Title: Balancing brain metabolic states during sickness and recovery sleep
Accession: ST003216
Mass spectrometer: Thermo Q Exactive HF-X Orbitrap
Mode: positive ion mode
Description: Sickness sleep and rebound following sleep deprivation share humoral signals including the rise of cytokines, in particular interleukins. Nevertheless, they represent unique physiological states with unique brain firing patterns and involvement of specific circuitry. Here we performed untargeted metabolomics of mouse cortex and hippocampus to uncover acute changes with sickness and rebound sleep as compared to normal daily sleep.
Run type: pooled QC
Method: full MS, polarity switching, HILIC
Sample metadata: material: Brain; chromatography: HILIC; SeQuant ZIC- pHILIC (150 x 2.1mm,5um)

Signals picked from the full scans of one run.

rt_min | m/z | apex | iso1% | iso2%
8.98 | 130.0498 | 9.4e8 | 6 | -
8.98 | 147.0903 | 1.2e7 | - | -
8.98 | 147.0717 | 6.8e6 | - | -
9.00 | 84.0443 | 1.7e8 | - | -
9.00 | 148.0602 | 1.2e8 | - | -
9.00 | 293.1450 | 8.3e6 | - | -
9.02 | 147.0763 | 2.2e9 | 6 | 1
9.02 | 101.0709 | 1.9e7 | 5 | -
9.03 | 130.0498 | 9.5e8 | 6 | 1
9.03 | 84.0443 | 1.9e8 | 4 | -
9.03 | 148.0731 | 1.5e7 | 7 | -
9.03 | 171.0762 | 1.2e7 | 10 | -
9.05 | 104.0705 | 6.3e7 | - | -
9.05 | 147.0627 | 1.2e7 | - | -
9.07 | 148.0602 | 9.5e8 | 6 | 1
9.07 | 190.0708 | 8.6e6 | 10 | -
9.07 | 130.0380 | 7.1e6 | - | -
9.09 | 87.0440 | 3.8e7 | - | -
9.09 | 146.0925 | 7.9e6 | - | -
9.11 | 147.0764 | 1.1e9 | 1 | -
9.11 | 104.0705 | 6.5e8 | - | -
9.11 | 130.0499 | 4.3e8 | - | -
9.11 | 86.0599 | 6.7e7 | - | -
9.11 | 102.0549 | 3.6e7 | 4 | 8
9.11 | 360.1493 | 7.9e6 | 10 | -
9.11 | 154.0741 | 6.7e6 | - | -
9.13 | 87.0440 | 1.1e8 | - | -
9.13 | 146.1176 | 1.4e7 | - | -
9.13 | 490.1758 | 7.7e6 | 16 | -
9.13 | 148.0754 | 6.0e6 | - | -
9.15 | 104.0704 | 8.2e8 | 5 | -
9.15 | 148.0628 | 9.0e6 | - | -
9.16 | 212.0949 | 6.8e7 | 7 | -
9.16 | 69.0335 | 1.3e7 | - | -
9.18 | 104.0705 | 8.7e8 | 0 | -
9.18 | 87.0633 | 6.5e6 | - | -
9.22 | 104.0705 | 8.9e8 | 0 | -
9.22 | 146.1175 | 6.9e7 | 8 | -
9.22 | 158.1538 | 4.7e7 | 9 | -
9.22 | 176.1028 | 1.2e7 | 5 | -
9.24 | 185.0764 | 4.8e7 | 15 | -
9.24 | 367.1387 | 1.7e7 | 10 | -
9.24 | 216.0625 | 7.6e6 | - | -
9.26 | 184.0731 | 9.0e8 | 0 | 1
9.26 | 134.0446 | 9.6e7 | - | -
9.26 | 87.0440 | 7.6e7 | - | -
9.28 | 176.0552 | 7.1e8 | 7 | 1
9.28 | 88.0392 | 4.4e7 | - | -
9.29 | 185.0764 | 4.9e7 | 2 | -
9.29 | 130.0498 | 4.2e7 | - | -
9.29 | 106.0497 | 3.1e7 | - | -
9.29 | 87.0439 | 2.8e7 | - | -
9.29 | 116.0341 | 1.5e7 | - | -
9.29 | 262.0502 | 7.3e6 | - | -
9.29 | 74.0235 | 6.1e6 | - | -
9.31 | 162.0759 | 2.6e7 | 6 | -
9.31 | 227.1135 | 1.2e7 | - | -
9.33 | 134.0446 | 4.2e8 | 0 | 1
9.33 | 216.0629 | 8.2e7 | 5 | 2
9.33 | 180.0686 | 1.2e7 | - | -
9.33 | 176.0597 | 7.2e6 | - | -
9.33 | 176.0358 | 6.0e6 | 6 | -
9.35 | 158.0447 | 1.7e8 | 6 | 1
9.35 | 147.0763 | 4.3e7 | - | -
9.35 | 132.0767 | 2.9e7 | - | -
9.35 | 116.0341 | 1.5e7 | 4 | -
9.35 | 76.0392 | 1.0e7 | - | -
9.37 | 134.0446 | 4.6e8 | 0 | 1
9.37 | 106.0498 | 8.3e7 | 4 | -
9.37 | 130.0498 | 3.8e7 | - | -
9.37 | 309.0923 | 2.3e7 | 13 | -
9.37 | 135.0479 | 1.8e7 | 2 | -
9.37 | 281.0974 | 9.6e6 | 12 | -
9.39 | 212.0948 | 6.5e7 | - | -
9.41 | 227.1135 | 5.6e7 | 7 | -
9.41 | 88.0392 | 5.2e7 | - | -
9.41 | 198.0371 | 1.4e7 | - | -
9.42 | 148.0603 | 2.4e7 | - | -
9.42 | 118.0609 | 7.5e6 | - | -
9.46 | 98.9841 | 9.7e6 | - | -
9.48 | 176.1026 | 8.5e6 | - | -
9.50 | 118.0861 | 6.7e6 | - | -
9.52 | 173.0209 | 2.1e7 | 3 | 1
9.52 | 114.0661 | 6.0e6 | - | -
9.54 | 88.0756 | 7.2e6 | - | -
9.55 | 176.1029 | 3.2e7 | 5 | 1
9.55 | 276.1187 | 2.3e7 | 10 | 1
9.55 | 130.0498 | 1.6e7 | - | -
9.55 | 159.0764 | 1.2e7 | 7 | -
9.57 | 489.1140 | 2.1e7 | 14 | 2
9.57 | 325.0427 | 1.5e7 | 9 | 2
9.61 | 110.0712 | 8.3e6 | - | -
9.61 | 88.0756 | 7.7e6 | - | -
9.63 | 149.0233 | 7.8e6 | - | -
9.67 | 560.0781 | 2.2e7 | 14 | 3
9.69 | 241.1292 | 8.8e7 | 11 | -
9.69 | 156.0767 | 6.8e7 | 7 | 1
9.69 | 110.0712 | 2.0e7 | 6 | -
9.74 | 114.0913 | 9.1e6 | - | -
9.74 | 118.0861 | 7.4e6 | - | -
9.74 | 88.0756 | 7.2e6 | - | -
9.76 | 212.0431 | 4.1e7 | 4 | 1
9.76 | 130.0498 | 1.1e7 | - | -
9.80 | 212.0949 | 9.8e7 | 8 | 4
9.80 | 232.1289 | 1.9e7 | 11 | -
9.82 | 428.0360 | 5.7e7 | 11 | 2
9.87 | 142.0263 | 4.0e7 | - | -
9.87 | 399.1438 | 1.4e7 | 15 | 4
9.87 | 349.0537 | 1.4e7 | 10 | 1
9.87 | 137.0457 | 1.3e7 | 4 | -
9.89 | 165.0879 | 1.6e7 | - | -
9.89 | 490.0726 | 8.4e6 | 10 | 2
9.95 | 142.0263 | 8.1e7 | 2 | 1
9.95 | 283.0450 | 1.8e7 | 4 | 1
9.99 | 98.9841 | 8.5e6 | - | -
10.04 | 98.9841 | 2.0e7 | - | -
10.04 | 196.9610 | 8.4e6 | - | -
10.04 | 324.0586 | 6.8e6 | 10 | -
10.06 | 416.8598 | 7.9e6 | 5 | 3
10.08 | 279.0472 | 2.2e7 | 6 | 2
10.10 | 198.0971 | 3.1e7 | 6 | 1
10.10 | 88.0756 | 6.9e6 | - | -
10.15 | 233.1130 | 8.5e6 | 8 | -
10.19 | 88.0756 | 6.7e6 | - | -
10.21 | 156.0767 | 1.1e7 | - | -
10.21 | 104.0705 | 9.8e6 | - | -
10.23 | 233.1493 | 1.5e7 | 9 | -
10.25 | 447.0669 | 8.1e6 | 13 | 3
10.36 | 88.0756 | 6.5e6 | - | -
10.44 | 405.0090 | 8.5e6 | 10 | 2
10.47 | 118.0862 | 6.6e6 | - | -
10.53 | 508.0027 | 1.5e7 | 11 | 3
10.55 | 364.0648 | 2.8e7 | 10 | 1
10.55 | 431.1019 | 7.6e6 | 9 | 8
10.57 | 88.0757 | 6.5e6 | - | -
10.68 | 277.1028 | 1.7e7 | 10 | 1
10.72 | 261.0368 | 7.8e6 | 5 | 1
10.74 | 327.0794 | 6.6e6 | 11 | -
10.78 | 305.0976 | 7.3e7 | 13 | 1
10.78 | 148.0604 | 1.9e7 | 4 | -
10.78 | 130.0499 | 8.4e6 | - | -
10.78 | 114.0913 | 8.3e6 | - | -
10.79 | 88.0756 | 7.3e6 | - | -
10.81 | 178.9753 | 1.0e7 | - | -
10.83 | 217.9977 | 4.9e7 | 4 | -
10.83 | 199.9871 | 1.7e7 | - | -
10.83 | 280.9934 | 1.1e7 | 10 | -
10.87 | 176.9711 | 1.2e9 | 0 | 1
10.87 | 352.9347 | 6.0e8 | 2 | 2
10.87 | 193.9977 | 4.3e8 | 0 | 1
10.87 | 528.8987 | 8.6e7 | 4 | 3
10.87 | 158.9606 | 4.0e7 | 1 | 1
10.87 | 704.8623 | 2.1e7 | 6 | 6
10.87 | 177.9744 | 1.1e7 | - | -
10.87 | 98.9841 | 1.1e7 | - | -
10.87 | 369.9613 | 1.0e7 | - | -
10.87 | 880.8261 | 7.4e6 | 9 | 7
10.89 | 217.9977 | 5.3e7 | - | -
10.92 | 176.9515 | 7.1e6 | - | -
10.94 | 307.0829 | 1.3e7 | 21 | -
11.09 | 217.9976 | 3.4e7 | - | -
11.11 | 88.0756 | 7.1e6 | - | -
11.11 | 178.9753 | 6.6e6 | - | -
11.17 | 104.1068 | 1.9e7 | - | -
11.18 | 114.0913 | 9.2e6 | - | -
11.18 | 88.0756 | 6.4e6 | - | -
11.20 | 104.1068 | 4.6e7 | - | -
11.31 | 104.1069 | 2.5e8 | 6 | -
11.33 | 88.0756 | 7.2e6 | - | -
11.35 | 104.1068 | 2.4e8 | 4 | -
11.43 | 210.0606 | 9.7e6 | 7 | -
11.59 | 88.0756 | 7.3e6 | - | -
11.61 | 118.0861 | 7.1e6 | - | -
11.74 | 104.0705 | 6.2e6 | - | -
11.76 | 114.0912 | 9.2e6 | - | -
11.78 | 217.9976 | 1.3e7 | - | -
11.78 | 118.0861 | 6.7e6 | - | -
11.99 | 88.0756 | 7.2e6 | - | -
12.19 | 114.0913 | 9.1e6 | - | -
12.19 | 88.0756 | 7.8e6 | - | -
12.23 | 189.1596 | 2.8e7 | 9 | 1
12.32 | 217.9976 | 9.7e6 | - | -
12.32 | 118.0862 | 7.3e6 | - | -
12.38 | 114.0913 | 9.4e6 | - | -
12.71 | 114.0913 | 9.4e6 | - | -
12.73 | 88.0756 | 7.8e6 | - | -
12.85 | 176.9712 | 1.3e8 | - | -
12.85 | 88.0756 | 7.8e6 | - | -
12.88 | 246.1810 | 8.8e6 | 9 | -
12.88 | 161.1284 | 8.1e6 | 6 | -
13.01 | 88.0757 | 8.0e6 | - | -
13.14 | 114.0913 | 9.5e6 | - | -
13.16 | 104.0706 | 6.0e6 | - | -
13.26 | 193.9978 | 4.7e7 | - | -
13.26 | 114.0913 | 8.7e6 | - | -
13.28 | 88.0756 | 7.7e6 | - | -
13.31 | 217.9977 | 6.6e6 | - | -
13.33 | 114.0913 | 9.6e6 | - | -
13.39 | 88.0756 | 7.8e6 | - | -
13.44 | 118.0861 | 7.0e6 | - | -
